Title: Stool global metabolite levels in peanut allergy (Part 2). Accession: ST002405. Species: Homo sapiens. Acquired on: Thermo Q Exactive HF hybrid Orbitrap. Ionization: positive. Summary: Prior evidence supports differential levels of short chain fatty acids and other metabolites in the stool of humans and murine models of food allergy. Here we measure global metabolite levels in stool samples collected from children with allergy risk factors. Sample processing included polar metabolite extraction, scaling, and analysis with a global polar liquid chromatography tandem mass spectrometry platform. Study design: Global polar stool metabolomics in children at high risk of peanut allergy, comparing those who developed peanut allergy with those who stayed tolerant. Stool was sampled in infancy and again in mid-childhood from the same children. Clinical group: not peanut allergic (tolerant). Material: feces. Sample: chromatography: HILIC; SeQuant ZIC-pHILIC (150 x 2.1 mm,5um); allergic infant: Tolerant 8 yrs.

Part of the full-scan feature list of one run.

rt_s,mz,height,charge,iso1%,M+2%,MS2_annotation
735,276.1192,3.6e6,-,-,-,
735,219.0978,1.8e6,1,3,-,
735,206.1027,8.5e5,-,-,-,
737,164.0921,7.2e5,1,5,10,
738,176.1031,6.6e7,1,6,-,
738,159.0766,1.1e7,1,3,-,
738,198.0851,6.0e6,1,3,-,
740,197.0560,2.3e6,1,3,-,
744,293.1498,1.6e6,1,10,-,
744,168.0681,6.6e5,-,-,-,
745,167.9896,8.8e5,1,8,-,
745,160.0972,6.7e5,-,-,-,
749,168.0293,2.2e8,1,8,1,
749,185.0558,1.1e7,1,4,-,
749,190.0112,8.4e6,1,4,-,
749,140.0345,9.7e5,-,-,-,C6H6NO3+
751,288.0292,2.2e6,1,7,-,
751,94.0293,1.3e6,-,-,-,
751,360.1486,1.2e6,1,14,-,
751,365.1044,1.2e6,1,10,2,
753,163.0504,2.8e6,1,4,-,
753,360.1507,1.2e6,1,15,-,
754,204.0981,1.1e7,1,3,-,C7H14N3O4+
754,160.1335,1.4e6,1,8,-,
754,97.9919,7.9e5,-,-,-,
757,168.0685,8.9e5,1,8,-,
758,218.1502,2.1e6,-,-,-,
758,167.9905,7.0e5,-,-,-,
758,168.0695,6.8e5,-,-,-,
761,315.1550,6.5e6,1,6,1,C14H23N2O6+
761,134.0814,4.2e6,1,2,-,
761,148.0719,1.5e6,-,-,-,
761,140.0345,6.8e5,-,-,-,
767,234.0434,3.2e6,1,3,2,
767,192.0327,8.1e5,-,-,-,
772,158.1542,2.7e6,-,-,-,
772,173.1651,2.2e6,1,5,-,C9H21N2O+
772,302.1827,9.1e5,1,7,-,
778,413.1208,1.7e6,1,9,-,
779,408.1656,1.6e7,1,15,1,
779,170.1653,8.5e5,1,8,-,
779,160.1336,7.5e5,-,-,-,
786,276.1192,3.1e6,1,3,4,
786,160.1334,2.1e6,-,-,-,
786,148.0607,7.1e5,-,-,-,
787,146.1541,1.1e7,1,7,-,
787,351.1764,8.5e5,1,8,3,C14H27N2O8+
795,232.1408,1.3e6,1,3,-,
798,220.1244,2.1e6,1,1,-,
809,144.1021,1.3e7,1,7,-,
809,147.1131,7.1e5,1,4,-,
812,247.1403,6.2e6,1,3,2,
824,202.1314,2.5e6,1,2,-,
827,225.1236,2.3e6,1,4,-,
827,199.1193,6.9e5,1,4,-,
828,246.1814,1.0e7,1,7,-,
832,159.1494,1.9e7,1,8,-,
841,202.1553,8.4e5,-,-,-,
851,132.1385,2.5e6,-,-,-,
854,234.0774,1.5e6,-,-,-,
855,128.9538,8.6e5,-,-,-,
874,212.1393,8.3e6,1,8,-,
877,226.1551,7.8e6,1,8,-,
886,233.1611,1.4e6,1,3,-,
900,90.0920,6.6e5,-,-,-,
905,145.1337,5.0e7,1,8,-,
905,86.0971,6.6e5,1,5,-,
906,128.1073,9.1e5,1,4,-,
911,148.1333,1.4e6,1,4,-,
917,76.0764,1.2e6,1,2,-,
917,120.1023,1.0e6,1,2,-,
919,237.1599,1.0e6,1,6,-,C13H21N2O2+
926,234.0774,1.5e6,1,3,-,
927,252.1707,1.2e6,-,-,-,
931,92.0712,9.4e5,-,-,-,
933,117.1027,8.7e5,-,-,-,
938,106.0867,3.9e6,-,-,-,
947,131.1180,6.3e6,1,3,-,
948,104.1075,7.5e7,1,6,-,
954,74.0972,1.4e7,1,5,-,
955,147.1130,9.4e5,1,5,-,
960,137.6100,5.1e6,1,0,-,
964,90.0920,1.5e6,-,-,-,
969,130.6023,1.6e6,-,-,-,
969,107.0496,6.9e5,-,-,-,
970,175.1442,1.1e7,1,6,-,
979,253.1548,1.1e6,1,8,-,
989,203.1505,1.1e7,1,5,-,
989,265.1118,6.5e6,1,5,1,C12H17N4OS+
989,238.1551,5.2e6,1,5,-,
989,223.1442,3.2e6,1,5,-,C12H19N2O2+
989,183.1131,7.6e5,1,6,-,
989,104.0711,6.6e5,-,-,-,
991,122.0815,4.8e6,1,1,-,
998,123.0920,9.3e5,1,3,-,
1002,205.1548,7.1e6,1,6,1,C9H21N2O3+
1011,128.9538,1.9e6,-,-,-,
1019,298.1874,6.0e6,1,5,-,
1020,152.1274,2.9e6,-,-,-,
1025,151.6257,1.8e7,2,18,-,
1025,215.6550,6.1e6,2,18,-,
1025,213.1235,1.8e6,-,-,-,
1032,209.1287,1.7e6,1,5,-,
1032,102.0919,1.0e6,-,-,-,
1032,144.6179,6.6e5,-,-,-,
1039,189.1599,6.6e6,1,6,-,Nepsilon;nepsilon;nepsilon-trimethyllysine; C9H20N2O2 [M+H]+
1039,118.0866,3.3e6,-,-,-,
1039,283.1653,1.2e6,-,-,-,
1041,239.1391,7.4e6,1,7,-,
1041,104.1075,2.1e6,1,2,-,
1041,86.0971,1.2e6,-,-,-,
1047,289.1507,2.9e6,1,4,-,
1052,133.0974,9.4e6,-,-,-,
1052,204.1346,1.3e6,-,-,-,
1054,116.0710,2.8e6,1,2,-,
1057,313.1757,2.1e6,1,5,-,
1061,185.1399,2.0e6,1,3,-,
1061,191.1392,1.4e6,-,-,-,
1061,135.1018,6.9e5,-,-,-,
1069,143.1181,6.8e5,-,-,-,
1083,246.1813,1.4e6,1,3,-,
1084,132.1021,1.6e6,-,-,-,
1087,130.0865,9.5e5,1,3,-,
1090,161.1286,1.0e7,1,6,-,
1095,90.0920,4.5e6,1,3,-,
1096,319.1612,1.1e6,1,6,-,C12H23N4O6+
1097,189.1348,1.0e6,1,3,1,
1104,252.1343,4.9e6,1,5,-,
1115,259.1290,6.7e5,1,5,-,
1117,303.1551,1.7e6,1,5,-,
1142,73.0848,1.1e6,-,-,-,
1143,72.0816,2.0e7,1,0,-,
1146,86.0971,1.1e7,1,6,-,
1156,147.1129,7.5e7,1,7,-,
1156,212.0952,1.1e7,1,3,2,
1156,130.0864,1.1e7,1,4,-,
1156,191.0769,8.5e5,1,6,-,
1157,169.0949,3.9e6,1,2,-,
1157,191.1028,1.2e6,1,5,-,
1161,84.0814,2.9e6,1,3,-,
1161,155.1271,2.8e6,-,-,-,
1162,255.0975,1.1e7,1,5,-,
1162,123.0556,3.4e6,-,-,-,
1162,132.1133,1.6e6,1,3,-,
1180,146.1177,2.8e6,-,-,-,
1192,162.1126,2.2e6,-,-,-,
1202,310.1598,1.6e6,-,-,-,
1209,309.1571,2.8e7,2,36,-,
1217,176.1224,1.8e6,1,3,-,
1220,100.1126,8.0e6,-,-,-,
1221,175.1191,2.9e7,-,-,-,
1225,185.1274,1.6e7,1,0,-,
1294,144.9824,9.7e5,-,-,-,
1349,202.9218,7.2e5,-,-,-,
1397,137.9841,8.6e5,-,-,-,
1399,180.0447,7.2e5,-,-,-,
1416,157.1701,1.5e6,-,-,-,
1422,188.1759,1.8e6,-,-,-,
1453,97.9919,1.1e6,-,-,-,
1457,139.0180,4.2e6,-,-,-,
1529,135.1018,8.4e5,1,3,-,
1582,180.0881,1.3e6,-,-,-,
1582,163.0616,8.2e5,1,3,-,
1584,128.9538,8.3e6,-,-,-,
1584,168.9462,1.9e6,-,-,-,
1584,106.9721,6.7e5,-,-,-,
1640,84.9119,1.3e6,-,-,-,
1640,144.9276,1.3e6,-,-,-,
1655,78.9564,1.6e6,-,-,-,
1659,160.9014,6.2e6,1,1,-,
1666,176.8754,3.8e7,1,1,23,
1666,94.9302,3.7e7,-,-,-,
1666,96.9282,6.0e6,-,-,-,
1666,138.9195,3.9e6,-,-,-,
1666,338.8319,2.7e6,1,1,11,
1666,276.8316,2.6e6,1,1,12,
1666,232.8420,1.8e6,1,0,16,
1668,79.9904,2.6e6,-,-,-,
1671,250.0510,2.5e6,1,3,4,
1671,216.8680,6.7e5,-,-,-,
1705,144.9276,1.0e6,-,-,-,
